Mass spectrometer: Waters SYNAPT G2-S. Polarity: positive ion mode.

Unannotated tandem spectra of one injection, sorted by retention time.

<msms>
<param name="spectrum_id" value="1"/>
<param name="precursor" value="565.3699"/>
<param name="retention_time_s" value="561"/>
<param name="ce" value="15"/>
<mz>565.3638 565.3755 251.1029 308.1084 465.2460 541.9833 259.1145 157.0677 336.1692 287.1463 257.9877 342.8071 466.2553 335.6541 353.8579 176.1551 269.1075 239.0146</mz>
<ab>100 87 18 15 12 10 8 8 7 7 7 7 7 6 6 6 6 6</ab>
</msms>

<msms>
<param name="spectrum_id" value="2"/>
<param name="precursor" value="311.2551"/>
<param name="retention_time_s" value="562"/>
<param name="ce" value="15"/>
<mz>132.8411 183.1837 278.1590 258.1352 311.2524 142.0870 107.0842 257.0207 268.2635 301.0066 207.0642 288.7896 214.2424 250.2188 268.1012 167.8793 251.0492 300.1602</mz>
<ab>100 78 77 63 60 57 54 54 53 51 48 48 47 47 46 43 43 43</ab>
</msms>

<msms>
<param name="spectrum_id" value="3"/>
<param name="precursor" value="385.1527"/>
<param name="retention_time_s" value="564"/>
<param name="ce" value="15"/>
<mz>118.9711 182.8906 343.2281 290.7241 187.2252 296.3361 324.3196 212.9991 219.0774 263.1277 121.1033 331.3203 128.8960 140.9124 381.6775 333.2127 271.7861 283.2672</mz>
<ab>100 83 83 78 72 67 63 60 60 60 57 57 55 52 52 48 45 45</ab>
</msms>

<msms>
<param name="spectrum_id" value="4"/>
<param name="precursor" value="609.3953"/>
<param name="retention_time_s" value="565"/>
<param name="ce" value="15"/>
<mz>609.3953 361.8138 362.1353 267.0702 360.7704 575.0771 288.0028 539.8577 283.2599 428.4628 268.8524 497.2546 298.2474 404.8508 472.9074 281.0526 322.8770 329.1633</mz>
<ab>100 71 71 57 57 53 50 46 44 43 40 40 37 37 34 34 32 32</ab>
</msms>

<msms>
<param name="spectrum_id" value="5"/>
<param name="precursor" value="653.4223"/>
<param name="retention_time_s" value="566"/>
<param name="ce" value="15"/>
<mz>653.4191 232.8965 499.3256 186.9155 169.0810 216.8400 368.3925 418.0878 319.7898 117.0910 370.2110 495.2637 183.0966 624.3749 144.9284 480.6803 332.8692 450.1664</mz>
<ab>100 84 53 52 47 47 43 40 36 35 33 33 31 31 29 29 28 28</ab>
</msms>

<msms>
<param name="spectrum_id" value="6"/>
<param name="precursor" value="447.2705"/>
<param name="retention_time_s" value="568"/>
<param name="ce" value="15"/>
<mz>447.2696 439.3228 284.0740 313.7243 383.6901 374.7820 421.3601 203.1860 321.1333 260.8565 271.1972 184.8939 257.1175 296.9089 311.1233 322.1360 182.8918 228.0514</mz>
<ab>100 5 4 3 3 3 2 2 2 2 2 2 2 2 2 2 1 1</ab>
</msms>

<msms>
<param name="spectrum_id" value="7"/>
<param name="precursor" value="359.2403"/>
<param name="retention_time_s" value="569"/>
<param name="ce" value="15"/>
<mz>359.2407 291.2349 301.1687 291.1068 171.0816 322.2686 176.1093 272.0835 224.0287 336.9477 143.0841 136.0749 283.8175 180.9049 218.0415 279.1771 211.0983 235.1531</mz>
<ab>100 13 12 8 7 7 7 7 6 6 5 5 4 4 4 4 4 4</ab>
</msms>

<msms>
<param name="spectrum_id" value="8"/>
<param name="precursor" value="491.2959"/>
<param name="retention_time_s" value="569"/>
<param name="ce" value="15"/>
<mz>491.3022 227.2074 401.4707 298.3451 217.8363 449.2832 300.7906 360.7641 205.0815 232.8107 209.0563 474.2700 487.5106 308.2997 404.0401 200.8630 218.0072 243.0826</mz>
<ab>100 12 12 12 11 11 9 9 8 8 8 8 8 7 7 7 7 7</ab>
</msms>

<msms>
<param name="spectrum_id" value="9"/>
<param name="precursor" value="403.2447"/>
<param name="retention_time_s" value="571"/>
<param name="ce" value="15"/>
<mz>403.2428 163.1122 275.9162 135.0036 351.8832 388.1781 184.8911 184.8854 284.2687 386.2687 283.9874 383.7575 292.8370 326.3222 381.2849 375.1478 284.1548 293.1569</mz>
<ab>100 32 23 21 18 18 16 15 14 14 13 13 11 11 11 10 9 9</ab>
</msms>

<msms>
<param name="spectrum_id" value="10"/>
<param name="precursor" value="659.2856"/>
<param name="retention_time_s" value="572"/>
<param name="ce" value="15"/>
<mz>659.2817 512.7714 297.2448 356.1808 114.8920 564.0371 641.1057 175.0012 327.9608 291.2833 309.8088 409.1329 466.2318 525.1863 410.6981 556.9755 278.0061 112.8940</mz>
<ab>100 22 16 16 15 14 13 12 11 10 10 10 10 10 9 9 9 9</ab>
</msms>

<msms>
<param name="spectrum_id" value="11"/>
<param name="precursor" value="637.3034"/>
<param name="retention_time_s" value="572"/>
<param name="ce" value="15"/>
<mz>493.4623 119.0498 581.2358 217.0044 582.2565 255.2307 327.2242 283.2639 337.0170 224.9048 362.7928 546.6498 582.5161 529.9705 103.0752 366.8002 260.8222 458.8147</mz>
<ab>100 65 64 62 51 48 47 47 42 41 39 38 38 36 35 35 33 33</ab>
</msms>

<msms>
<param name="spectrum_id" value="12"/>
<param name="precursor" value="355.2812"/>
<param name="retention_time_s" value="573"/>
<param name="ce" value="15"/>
<mz>355.2830 103.0774 215.0885 133.0992 218.8588 155.0444 168.8963 133.0856 253.1192 294.2750 255.1506 325.9907 178.1216 339.2516 311.2146 176.0685 189.0505 185.1164</mz>
<ab>100 12 10 9 7 5 5 5 5 5 4 4 4 4 3 3 3 3</ab>
</msms>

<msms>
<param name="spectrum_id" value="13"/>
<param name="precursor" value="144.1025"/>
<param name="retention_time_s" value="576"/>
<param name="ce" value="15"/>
<mz>144.1036 115.0540 132.0698 107.0593</mz>
<ab>100 27 14 11</ab>
</msms>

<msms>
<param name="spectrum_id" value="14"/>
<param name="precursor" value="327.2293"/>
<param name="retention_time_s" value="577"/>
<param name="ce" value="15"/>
<mz>152.0695 171.1397 271.1812 230.1653 263.0821 161.0950 258.2231 208.1192 193.0779 221.1056 301.9995 186.2129 190.1589 200.8585 283.1799 215.9800 226.0882 268.2625</mz>
<ab>100 82 82 71 63 57 57 55 53 49 47 39 39 33 33 31 31 31</ab>
</msms>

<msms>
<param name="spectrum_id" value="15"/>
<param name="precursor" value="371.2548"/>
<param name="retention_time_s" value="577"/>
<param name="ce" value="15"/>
<mz>196.0331 196.0406 229.1740 327.2310 365.0316 249.1762 327.2191 246.0464 187.0309 218.1347 283.2657 195.0661 371.2589 354.0533 116.9494 272.1959 313.1439 315.0718</mz>
<ab>100 47 41 40 39 35 33 32 31 25 24 23 22 21 19 19 19 19</ab>
</msms>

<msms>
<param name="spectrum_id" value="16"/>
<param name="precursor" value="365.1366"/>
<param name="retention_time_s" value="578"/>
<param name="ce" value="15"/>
<mz>183.1398 365.1396 329.8360 196.1063 324.3238 240.9489 262.8691 321.1434 170.0576 217.1013 184.9761 215.1470</mz>
<ab>100 96 82 68 66 63 61 61 50 50 39 37</ab>
</msms>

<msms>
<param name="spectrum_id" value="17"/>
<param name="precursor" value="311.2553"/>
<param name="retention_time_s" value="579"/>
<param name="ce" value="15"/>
<mz>311.2578 224.2439 220.7986 230.0401 289.8563 132.8638 156.9737 199.8477 305.1830 160.0273 143.9245 212.9488 159.1142 223.7572 254.8437 263.9403 264.0148 200.0355</mz>
<ab>100 65 50 42 40 37 35 34 34 33 32 32 31 31 30 30 30 29</ab>
</msms>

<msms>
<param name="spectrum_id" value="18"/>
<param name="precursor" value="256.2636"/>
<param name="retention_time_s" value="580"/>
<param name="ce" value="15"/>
<mz>256.2603 184.1978 115.0519 198.0724 166.0817 197.1350 254.7615 148.0194 225.1267 229.1410 176.8582 198.0779 146.0795 151.0548 215.1263 174.1094 175.0623</mz>
<ab>100 31 28 24 24 20 19 17 17 14 14 13 13 13 13 12 12</ab>
</msms>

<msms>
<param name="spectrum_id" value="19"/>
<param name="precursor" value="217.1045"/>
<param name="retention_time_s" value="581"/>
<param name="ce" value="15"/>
<mz>144.1036 217.1015 115.0550 143.0736 163.0981 123.0580 163.1264 189.0509 183.0338 149.1101 136.0875 159.9919 202.0971 210.0493 161.1060 176.1210 178.0831 107.0730</mz>
<ab>100 94 87 85 51 45 44 38 37 35 34 30 30 28 27 23 21 20</ab>
</msms>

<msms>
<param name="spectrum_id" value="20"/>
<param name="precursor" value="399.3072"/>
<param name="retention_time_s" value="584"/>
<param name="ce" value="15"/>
<mz>399.3079 283.2659 198.9936 284.2617 104.0087 229.1640 184.8940 333.2343 218.8625 214.0825 165.0097 151.0763 271.8996 109.0794 260.8164 195.1015 360.0902 157.0881</mz>
<ab>100 81 48 45 33 30 25 22 18 17 15 15 15 14 14 13 13 12</ab>
</msms>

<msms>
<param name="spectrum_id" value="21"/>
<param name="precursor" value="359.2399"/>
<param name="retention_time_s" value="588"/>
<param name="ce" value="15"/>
<mz>359.2395 290.1228 134.0613 277.8110 170.8929 226.9087 168.1809 232.8065 255.1611 127.0515 268.2956 133.1009 317.9240 177.1113 336.9244 153.0372 174.8411 197.2515</mz>
<ab>100 8 7 7 6 5 5 5 5 5 4 4 4 4 4 4 3 3</ab>
</msms>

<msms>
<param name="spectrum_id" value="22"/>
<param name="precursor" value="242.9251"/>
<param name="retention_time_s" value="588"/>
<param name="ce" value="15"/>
<mz>183.8533 146.0698 160.0840 214.1574 176.0831 188.0899 148.0866 163.1263 198.1302 178.7993 200.0827 186.1025 213.1050 124.0914 211.0727</mz>
<ab>100 56 56 46 44 44 40 40 40 35 33 32 32 30 28</ab>
</msms>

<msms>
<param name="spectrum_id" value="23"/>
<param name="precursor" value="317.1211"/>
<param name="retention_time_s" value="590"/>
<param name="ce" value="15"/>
<mz>317.1216 259.1650 190.1010 175.1189 105.0327 180.9065 184.8970 283.0929 254.9444 184.8850 182.1268 302.2045 150.8833 208.1128</mz>
<ab>100 70 47 43 41 29 29 28 24 23 18 18 17 17</ab>
</msms>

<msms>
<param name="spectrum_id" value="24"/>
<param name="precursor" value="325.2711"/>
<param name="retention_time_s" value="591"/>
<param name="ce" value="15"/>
<mz>325.2710 186.2235 100.0225 198.2534 119.0138 175.7932 300.8617 279.0969 149.8584 145.1860 242.0416 263.7716 169.0244 208.0666 241.0529 287.7169 323.6626 159.9337</mz>
<ab>100 27 20 20 20 20 18 17 17 16 15 15 14 14 14 14 14 13</ab>
</msms>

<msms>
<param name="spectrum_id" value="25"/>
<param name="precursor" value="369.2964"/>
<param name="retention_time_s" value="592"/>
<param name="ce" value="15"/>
<mz>369.2979 196.0349 260.0171 243.0400 135.1175 196.8833 233.0146 220.9969 196.0405 186.9123 234.8197 241.0705 311.2603 186.9165 289.7501 188.1186 217.1165 132.9849</mz>
<ab>100 14 13 11 10 9 8 8 7 7 6 6 5 5 5 5 4 4</ab>
</msms>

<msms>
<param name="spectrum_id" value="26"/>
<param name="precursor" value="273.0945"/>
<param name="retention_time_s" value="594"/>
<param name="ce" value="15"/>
<mz>168.0808 191.0575 133.0896 167.0838 131.0461 180.0787 191.1229 196.0276 177.0996 214.1611 151.1123 273.0911 192.1387 147.0566 173.1685 186.1294 216.1768 119.0591</mz>
<ab>100 58 56 56 54 44 44 44 40 38 37 37 33 30 29 29 29 27</ab>
</msms>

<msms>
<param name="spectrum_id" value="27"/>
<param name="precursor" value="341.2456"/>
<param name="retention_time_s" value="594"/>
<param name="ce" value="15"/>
<mz>183.0400 301.0671 210.9729 270.1474 341.2429 184.8910 271.1541 130.8344 145.0915 188.1219 251.1242 130.0684 154.9697 217.1633 119.0630 185.1353 107.9294 242.1349</mz>
<ab>100 90 83 83 83 79 76 72 62 62 62 55 55 55 52 52 48 48</ab>
</msms>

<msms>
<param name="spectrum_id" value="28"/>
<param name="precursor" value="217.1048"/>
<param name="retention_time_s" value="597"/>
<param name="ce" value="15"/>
<mz>106.0656 106.9540 124.0856 124.0779 185.7866 148.1019 117.0473 132.0814 170.0917 117.0567 217.1053 158.0951 170.0825 108.0680 126.0654 175.0991 204.1107 172.0835</mz>
<ab>100 100 100 71 71 65 62 59 59 56 55 53 52 47 47 47 47 44</ab>
</msms>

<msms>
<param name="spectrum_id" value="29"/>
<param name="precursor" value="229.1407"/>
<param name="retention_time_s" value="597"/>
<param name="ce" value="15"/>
<mz>131.0636 142.0877 129.0603 213.1113 172.8040 173.1093 104.0494 106.0613 195.1006 211.0898 155.0579 161.1059 229.1416 134.0720 185.1036 214.0989</mz>
<ab>100 89 87 62 56 56 56 55 51 49 42 40 38 33 33 27</ab>
</msms>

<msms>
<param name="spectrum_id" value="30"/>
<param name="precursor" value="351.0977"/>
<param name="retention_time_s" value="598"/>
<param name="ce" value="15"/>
<mz>173.0807 335.8389 235.1301 335.1277 106.0646 197.0797 149.0426 232.1348 222.0994 214.1547 279.0930 254.2495 277.2447 159.0901 107.0604 279.8442 274.1428 311.2201</mz>
<ab>100 100 84 80 76 64 62 56 54 52 50 48 44 38 36 34 30 28</ab>
</msms>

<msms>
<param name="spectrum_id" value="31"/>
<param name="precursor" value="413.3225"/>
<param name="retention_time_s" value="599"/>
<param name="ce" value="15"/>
<mz>413.3242 302.0491 301.1385 168.1452 386.4015 400.3780 170.1736 294.0911 364.3804 285.7313 388.1344 151.8607 300.8383 184.0022 206.2080 255.1381 284.8234 410.3047</mz>
<ab>100 2 2 2 2 2 2 2 2 2 2 1 1 1 1 1 1 1</ab>
</msms>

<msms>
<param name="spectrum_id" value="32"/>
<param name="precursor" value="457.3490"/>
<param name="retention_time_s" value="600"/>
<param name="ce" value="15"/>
<mz>457.3481 283.0717 440.2055 260.8495 185.0856 313.2650 251.1301 184.8877 282.9290 216.9373 366.3231 386.7691 216.0600 333.7828 346.3690 356.7570 364.3387 417.9250</mz>
<ab>100 4 4 3 3 3 2 2 2 2 2 2 2 2 2 2 2 2</ab>
</msms>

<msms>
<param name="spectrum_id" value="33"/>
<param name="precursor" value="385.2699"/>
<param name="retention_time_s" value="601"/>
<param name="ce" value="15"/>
<mz>152.0682 371.0313 195.1376 302.7862 184.8900 212.0110 279.9224 283.2635 285.1284 268.9274</mz>
<ab>100 70 49 47 45 45 45 45 40 38</ab>
</msms>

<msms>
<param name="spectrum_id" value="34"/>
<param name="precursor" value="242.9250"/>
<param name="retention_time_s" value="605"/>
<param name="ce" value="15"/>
<mz>213.9419 203.0553 187.0554 228.1038 188.1473 171.1215 140.1066 161.0949 162.1051 120.0708 124.0902 136.0873 160.0918 226.1175 146.0988 205.1375 196.0929 148.0855</mz>
<ab>100 95 88 86 81 69 67 62 62 55 55 50 45 45 43 38 36 33</ab>
</msms>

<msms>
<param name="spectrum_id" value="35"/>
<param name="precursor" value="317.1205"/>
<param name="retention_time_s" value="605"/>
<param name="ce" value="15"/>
<mz>317.1205 184.8879 274.1131 144.0823 177.0571 121.1020 225.1240 267.2463 278.1435 132.9796 247.1371 259.1224 253.7790 255.1593 279.0849 241.1004 216.1414 190.1207</mz>
<ab>100 48 43 38 38 35 30 28 28 23 22 22 18 18 18 18 16 15</ab>
</msms>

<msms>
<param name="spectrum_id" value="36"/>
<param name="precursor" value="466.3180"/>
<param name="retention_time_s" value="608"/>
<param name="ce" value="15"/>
<mz>466.3201 286.8394 369.0946 188.7714 322.1858 194.1937 324.9417 428.3924 431.2331 438.7279 186.9192 184.9563 403.3073 419.7580 267.1472 318.3723 390.1567 128.1159</mz>
<ab>100 25 20 19 15 13 13 12 12 11 11 10 10 10 9 9 9 9</ab>
</msms>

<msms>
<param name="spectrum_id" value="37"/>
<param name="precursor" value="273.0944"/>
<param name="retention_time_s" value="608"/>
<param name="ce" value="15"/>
<mz>139.0559 187.1307 216.1435 213.1017 145.0805 186.1286 138.1245 235.1312 187.1075 256.1591 196.0294 115.0954 122.8611 273.0928 160.0867 148.0867 123.0826 219.0883</mz>
<ab>100 89 77 74 71 69 68 66 60 60 57 54 54 54 53 46 43 43</ab>
</msms>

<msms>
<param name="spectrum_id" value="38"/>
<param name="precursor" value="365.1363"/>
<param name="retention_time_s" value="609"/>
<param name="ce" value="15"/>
<mz>298.0969 307.0948 132.0914 325.1897 186.9132 307.0772 200.8604 249.2292 365.1366</mz>
<ab>100 90 66 63 54 46 41 34 30</ab>
</msms>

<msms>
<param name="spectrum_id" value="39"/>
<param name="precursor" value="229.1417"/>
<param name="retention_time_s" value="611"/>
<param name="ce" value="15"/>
<mz>172.0864 229.1418 150.0632 197.8136 144.0823 129.0714 149.1316 217.8619 150.0996 154.8052 163.0966 174.1878 113.0509 108.0640 143.8385 189.1428 175.1242 212.2406</mz>
<ab>100 82 50 42 37 35 34 34 32 31 31 31 30 29 29 29 25 25</ab>
</msms>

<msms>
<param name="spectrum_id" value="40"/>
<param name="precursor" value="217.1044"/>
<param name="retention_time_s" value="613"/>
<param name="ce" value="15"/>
<mz>128.0640 202.1621 123.0785 176.1180 188.0935 134.0980 160.0878 164.0371 177.1258 188.1307 174.0900 121.0756 136.1044 108.0074 147.0890 177.1166 150.0897 217.1023</mz>
<ab>100 73 59 59 57 53 53 49 49 48 44 42 40 37 35 35 29 28</ab>
</msms>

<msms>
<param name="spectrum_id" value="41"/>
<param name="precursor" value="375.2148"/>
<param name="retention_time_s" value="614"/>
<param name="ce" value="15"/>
<mz>256.2231 192.1227 112.8931 209.1262 236.0980 269.1389</mz>
<ab>100 75 55 53 47 47</ab>
</msms>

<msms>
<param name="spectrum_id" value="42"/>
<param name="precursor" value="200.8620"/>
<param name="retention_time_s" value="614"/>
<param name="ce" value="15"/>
<mz>159.0956 145.0757 185.0992 134.0868 148.0896 135.0923 160.1004 105.9542 160.0896 157.0923 152.0623 147.0778 119.0615</mz>
<ab>100 97 92 84 59 57 57 49 45 45 41 40 38</ab>
</msms>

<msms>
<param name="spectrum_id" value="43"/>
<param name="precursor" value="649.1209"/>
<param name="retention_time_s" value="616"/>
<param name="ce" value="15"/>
<mz>649.1224 472.4286 412.4156 421.2302 308.9015 242.9223 620.4568 260.8134 352.8092 478.8486 227.2007 297.7531 368.7993 553.7098 426.1829 538.9057 615.7154 469.3232</mz>
<ab>100 88 60 57 49 47 47 42 42 42 41 35 35 34 32 32 32 30</ab>
</msms>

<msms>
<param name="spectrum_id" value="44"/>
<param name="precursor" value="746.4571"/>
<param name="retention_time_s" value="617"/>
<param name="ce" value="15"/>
<mz>746.4543 293.6768 458.9616 419.3214 663.8371 727.1712 703.4240 242.9303 647.9521 236.1299 501.7030 623.2830 538.4059 174.9368 330.7330 657.3033 450.7051 369.2321</mz>
<ab>100 95 31 30 28 28 27 27 25 23 23 23 23 21 21 21 21 20</ab>
</msms>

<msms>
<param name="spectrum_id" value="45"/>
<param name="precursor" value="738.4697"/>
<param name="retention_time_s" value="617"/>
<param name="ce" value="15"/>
<mz>507.8026 738.4687 704.4281 528.1658 131.0836 436.8463 703.4252 359.1193 694.9470 216.9283 547.4194 658.8643 378.0780 659.4103 106.9519 384.1365 283.0806 409.1589</mz>
<ab>100 93 71 68 64 61 59 58 56 54 54 54 53 53 47 44 42 42</ab>
</msms>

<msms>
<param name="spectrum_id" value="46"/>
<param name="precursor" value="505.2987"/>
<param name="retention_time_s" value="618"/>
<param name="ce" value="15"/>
<mz>417.0190 202.8836 275.1201 348.8136 419.1509 303.0615 303.3074 495.2873 218.9157 404.1429 465.7304 310.8000 232.8112 243.1232 217.8459 303.0847 372.0688 230.9430</mz>
<ab>100 79 79 79 79 63 53 53 48 44 44 42 42 40 37 37 37 35</ab>
</msms>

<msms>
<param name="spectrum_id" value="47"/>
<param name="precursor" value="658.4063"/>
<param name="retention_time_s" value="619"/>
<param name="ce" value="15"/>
<mz>658.4051 632.8264 467.9833 651.8150 468.7422 273.0577 284.0074 629.9187 379.0096 477.6647 628.3969 631.2896 396.7766 174.1310 557.4313 569.0864 547.3632 582.4284</mz>
<ab>100 8 7 5 5 5 5 4 4 4 4 4 4 4 4 4 4 4</ab>
</msms>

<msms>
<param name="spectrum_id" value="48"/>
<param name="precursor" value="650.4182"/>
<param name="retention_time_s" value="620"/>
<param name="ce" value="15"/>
<mz>650.4207 547.5978 587.5970 429.3020 615.8809 385.8048 106.9510 550.5042 517.2977 549.6384 228.9512 289.0531 513.5467 615.3763 569.1907 210.9379 439.8536 440.2113</mz>
<ab>100 10 10 8 7 7 6 6 5 5 5 5 5 5 4 4 4 4</ab>
</msms>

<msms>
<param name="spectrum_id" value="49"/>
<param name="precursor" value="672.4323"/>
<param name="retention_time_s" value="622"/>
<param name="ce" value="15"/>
<mz>651.3114 375.8157 540.8636 641.4102 536.9823 563.3603 378.0824 352.8749 388.0404 607.7128 383.1325 602.7715 316.8574 333.1562 347.8310 536.7085 494.1161 232.8953</mz>
<ab>100 76 75 60 58 58 56 55 55 55 49 49 44 44 42 42 40 38</ab>
</msms>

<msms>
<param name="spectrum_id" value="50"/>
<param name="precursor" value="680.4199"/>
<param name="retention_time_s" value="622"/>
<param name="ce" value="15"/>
<mz>676.6871 258.8945 254.8741 250.8684 275.0528 346.8352 196.8780 422.7664 204.0624 174.0474 122.9268 477.1777 479.2994 122.9227 408.1060 295.9109 302.8113 324.9813</mz>
<ab>100 63 56 55 54 41 39 39 38 37 35 35 32 29 28 27 24 24</ab>
</msms>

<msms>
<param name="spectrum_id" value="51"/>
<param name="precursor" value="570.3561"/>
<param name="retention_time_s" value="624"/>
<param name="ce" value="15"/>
<mz>570.3510 540.3606 434.9540 189.8668 278.2884 540.3451 292.7732 307.2483 177.9897 378.9983 543.3671 322.7201 195.1478 360.9126 555.3879 203.2545 218.2280 227.2691</mz>
<ab>100 74 56 51 49 43 42 42 40 40 38 36 36 36 36 34 33 32</ab>
</msms>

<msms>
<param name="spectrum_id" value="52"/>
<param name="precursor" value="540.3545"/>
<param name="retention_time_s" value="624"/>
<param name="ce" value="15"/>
<mz>540.3531 472.9290 124.0030 391.0863 148.0668 177.0765 365.7209 217.0864 448.9183 252.9923 494.7428 505.5398 450.4547 518.3406 485.5287 534.2557 503.8754 407.0472</mz>
<ab>100 3 3 3 3 3 3 3 2 2 2 2 2 2 2 2 2 2</ab>
</msms>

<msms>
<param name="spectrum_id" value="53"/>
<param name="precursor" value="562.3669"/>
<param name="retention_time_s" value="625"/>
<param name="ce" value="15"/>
<mz>562.3686 535.8704 370.2057 516.3188 331.6700 512.8879 305.8738 128.9530 423.7915 156.9485 367.8786 132.0769 166.9511 242.9202 464.3452 522.3745 190.9124 435.8682</mz>
<ab>100 62 59 58 52 52 48 42 42 40 38 30 30 30 30 30 29 28</ab>
</msms>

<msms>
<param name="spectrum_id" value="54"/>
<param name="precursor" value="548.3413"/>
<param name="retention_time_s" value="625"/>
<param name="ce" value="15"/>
<mz>122.9244 548.3486 502.3423 174.9423 449.1383 217.2668 277.9882 480.4804 548.3354 124.9232 162.8920 510.2043 106.9528 217.0451 323.2268 117.0645 218.8350 271.0301</mz>
<ab>100 99 72 66 59 56 56 55 43 41 41 41 38 38 36 34 34 34</ab>
</msms>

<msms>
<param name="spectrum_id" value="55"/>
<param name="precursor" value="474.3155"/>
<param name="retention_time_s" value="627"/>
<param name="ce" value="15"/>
<mz>474.3143 269.7400 348.9044 194.2409 454.0335 347.4218 443.9482 255.7635 336.1738 355.8623 207.0620 336.8443 252.0844 264.2152 431.9439 328.3716 145.1727 258.8983</mz>
<ab>100 17 12 11 10 10 9 8 8 8 8 8 8 8 7 7 7 7</ab>
</msms>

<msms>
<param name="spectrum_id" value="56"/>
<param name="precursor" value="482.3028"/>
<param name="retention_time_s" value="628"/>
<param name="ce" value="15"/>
<mz>160.0675 311.6915 341.0353 334.1798 438.8825 453.8380 336.6519 482.3044 356.8907 385.0461 406.1217 165.0215 477.6951 337.1603 444.5433 392.2190 437.3227 109.1131</mz>
<ab>100 72 55 53 52 52 44 41 39 36 36 34 34 30 30 28 27 23</ab>
</msms>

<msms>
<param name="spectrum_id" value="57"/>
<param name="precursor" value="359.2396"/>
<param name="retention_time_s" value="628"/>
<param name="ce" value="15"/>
<mz>359.2414 310.7327 174.9944 159.1200 294.0766 299.7060 324.1846 255.1591 324.3621 339.7101 332.1476 247.7882 236.9865 278.1865 326.9642</mz>
<ab>100 6 6 5 5 5 4 4 4 4 3 3 3 3 3</ab>
</msms>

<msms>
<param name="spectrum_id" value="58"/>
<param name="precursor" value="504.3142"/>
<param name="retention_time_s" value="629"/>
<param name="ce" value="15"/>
<mz>158.9635 253.0873 242.0517 356.4359 371.2252 497.5508 216.8374 362.9136 372.0637 378.8026 174.1865 174.9380 254.9044 245.0754</mz>
<ab>100 84 76 68 65 65 59 51 51 46 43 43 41 38</ab>
</msms>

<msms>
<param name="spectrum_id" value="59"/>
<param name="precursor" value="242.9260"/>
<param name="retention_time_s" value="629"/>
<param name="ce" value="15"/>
<mz>170.0856 124.0859 199.0745 174.1038 124.0904 146.0699 203.1297 173.0712 108.9461 175.0961 132.0689 176.1150 110.0697 145.0762 159.0849 214.1092</mz>
<ab>100 77 63 56 50 48 38 33 30 30 29 29 25 24 24 24</ab>
</msms>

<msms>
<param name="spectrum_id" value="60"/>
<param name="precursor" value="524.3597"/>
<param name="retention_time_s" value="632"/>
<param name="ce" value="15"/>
<mz>524.3583 380.3093 380.6747 399.3950 187.1027 313.6875 388.1159 509.9102 460.3331 503.5243 174.9358 390.0506 222.1192 369.7993 480.3629 485.2127 314.6750 114.8921</mz>
<ab>100 13 10 7 6 6 6 6 5 5 5 5 5 5 5 5 4 4</ab>
</msms>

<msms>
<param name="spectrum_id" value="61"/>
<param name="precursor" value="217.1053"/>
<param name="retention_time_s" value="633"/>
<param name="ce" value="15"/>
<mz>123.0831 131.0754 212.9715 160.0850 184.1016 197.8170 104.0540 217.1059 176.1181 121.0615 159.0930 107.0582 175.1666 163.1223</mz>
<ab>100 95 91 84 63 60 60 56 51 44 44 37 37 33</ab>
</msms>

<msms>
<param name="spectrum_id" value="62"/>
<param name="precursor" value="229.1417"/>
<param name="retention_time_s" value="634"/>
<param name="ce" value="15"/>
<mz>142.0800 134.0860 152.0656 172.1067 148.0869 208.1123 152.1465 132.0677 188.1118 187.1216 116.0485 157.0613 212.0994 175.1299 214.0992</mz>
<ab>100 57 41 38 36 36 33 32 31 30 27 27 27 24 24</ab>
</msms>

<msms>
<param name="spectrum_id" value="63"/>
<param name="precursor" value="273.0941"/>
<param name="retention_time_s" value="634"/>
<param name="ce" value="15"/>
<mz>273.0946 124.9969 204.1148 180.0833 184.0868 196.0351 133.0907 148.0843 118.0673 203.1426 190.0676 229.1764 164.1148 172.0881 127.1254 217.1932 119.8763 174.0980</mz>
<ab>100 86 68 49 49 47 46 46 40 36 33 30 28 28 28 26 25 25</ab>
</msms>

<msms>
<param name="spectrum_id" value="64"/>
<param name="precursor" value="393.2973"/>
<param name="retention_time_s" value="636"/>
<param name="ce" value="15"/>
<mz>393.2954 151.0279 155.1163 336.3922 151.0612 279.3074 173.9985 200.8625 191.0306 333.8310 122.9257 140.0695 244.1691 281.1747 150.0297 267.8089 391.0155 145.8350</mz>
<ab>100 13 9 8 8 7 7 6 6 6 5 5 5 5 5 5 5 4</ab>
</msms>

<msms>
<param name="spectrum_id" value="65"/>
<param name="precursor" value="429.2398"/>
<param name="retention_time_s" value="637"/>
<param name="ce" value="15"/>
<mz>311.3002 195.0453 311.2918 334.8901 104.9943 180.9063 105.9824 214.9341 320.2358 283.2588 416.4751</mz>
<ab>100 36 34 30 26 25 20 20 20 16 16</ab>
</msms>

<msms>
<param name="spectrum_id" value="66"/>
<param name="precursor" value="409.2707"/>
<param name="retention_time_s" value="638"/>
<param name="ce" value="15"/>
<mz>314.2798 187.1254 378.2361 206.0462 364.2830 226.9113 233.1123</mz>
<ab>100 87 62 59 41 38 38</ab>
</msms>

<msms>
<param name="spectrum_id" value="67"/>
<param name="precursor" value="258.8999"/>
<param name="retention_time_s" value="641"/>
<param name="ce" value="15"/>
<mz>147.0947 177.1179 160.0841 218.1211 222.0736 184.2053 131.0762 183.0947 171.1015 242.1856 137.1095 168.0768 240.0566 216.1020 231.1288 233.0816</mz>
<ab>100 78 64 64 62 60 58 53 51 51 49 47 42 40 36 36</ab>
</msms>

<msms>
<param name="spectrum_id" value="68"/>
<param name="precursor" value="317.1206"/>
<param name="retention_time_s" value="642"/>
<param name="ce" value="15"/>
<mz>176.0793 317.1219 290.8770 167.9913 219.1613 216.1779 263.1490 162.1285 220.1010 146.0746 256.1566 107.0605 274.2474 157.0743 259.1201</mz>
<ab>100 71 53 51 47 44 44 42 39 32 32 32 31 25 25</ab>
</msms>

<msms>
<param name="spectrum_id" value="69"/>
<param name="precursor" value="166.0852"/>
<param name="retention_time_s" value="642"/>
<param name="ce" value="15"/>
<mz>152.0612 119.0628 109.0735 124.0844 135.0925 153.0699 100.1098 149.1049 134.0811 149.1095 121.0886</mz>
<ab>100 50 37 29 29 29 28 27 21 17 17</ab>
</msms>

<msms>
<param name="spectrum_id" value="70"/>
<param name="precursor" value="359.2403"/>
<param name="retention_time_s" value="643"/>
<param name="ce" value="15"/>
<mz>359.2389 238.2873 344.3517 231.1152 349.2632 353.0785 102.9846 257.8073 257.9669 316.8230 292.7324 110.1467 157.9285 260.1848 234.8032 124.9458 286.0274 252.7399</mz>
<ab>100 9 7 7 6 6 6 6 6 6 5 5 5 5 5 5 5 4</ab>
</msms>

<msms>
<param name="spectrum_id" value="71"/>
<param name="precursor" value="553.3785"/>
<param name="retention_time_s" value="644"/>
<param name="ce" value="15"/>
<mz>553.3799 331.1290 123.0974 481.4026 243.3067 250.9281 415.2712 201.1475 372.6655 467.0539 486.0992 382.7872 437.7811 109.8625 375.3398 216.8389 282.7968 514.2802</mz>
<ab>100 8 6 5 5 4 4 4 4 3 3 3 3 3 3 3 3 3</ab>
</msms>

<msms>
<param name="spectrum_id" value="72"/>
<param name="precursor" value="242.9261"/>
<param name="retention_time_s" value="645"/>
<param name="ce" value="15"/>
<mz>176.0496 169.0883 113.0627 119.0616 200.8155 160.0938 138.0708 162.0201 186.1042</mz>
<ab>100 93 68 59 57 45 45 41 36</ab>
</msms>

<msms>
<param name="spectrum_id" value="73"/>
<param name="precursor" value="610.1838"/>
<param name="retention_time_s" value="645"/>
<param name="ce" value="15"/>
<mz>355.0693 266.9998 281.0524 356.0672 221.0847 357.0652 282.0533 400.9806 147.0666 267.9992 415.0374 222.0838 285.0075 248.9906 265.0235 207.0347 327.9653 283.0446</mz>
<ab>100 90 54 54 47 44 35 32 26 21 21 15 13 13 12 12 11 11</ab>
</msms>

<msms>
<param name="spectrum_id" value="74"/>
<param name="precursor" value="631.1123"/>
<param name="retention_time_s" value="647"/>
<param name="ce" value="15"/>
<mz>631.1118 307.0291 584.5466 617.1295 106.9511 605.7858 312.0251 566.5973 445.0977 581.1992 462.9941 508.7099 586.4440 122.9257 358.1872 438.1717 511.1909 575.2544</mz>
<ab>100 11 11 10 10 9 9 8 8 8 7 7 7 6 6 6 6 6</ab>
</msms>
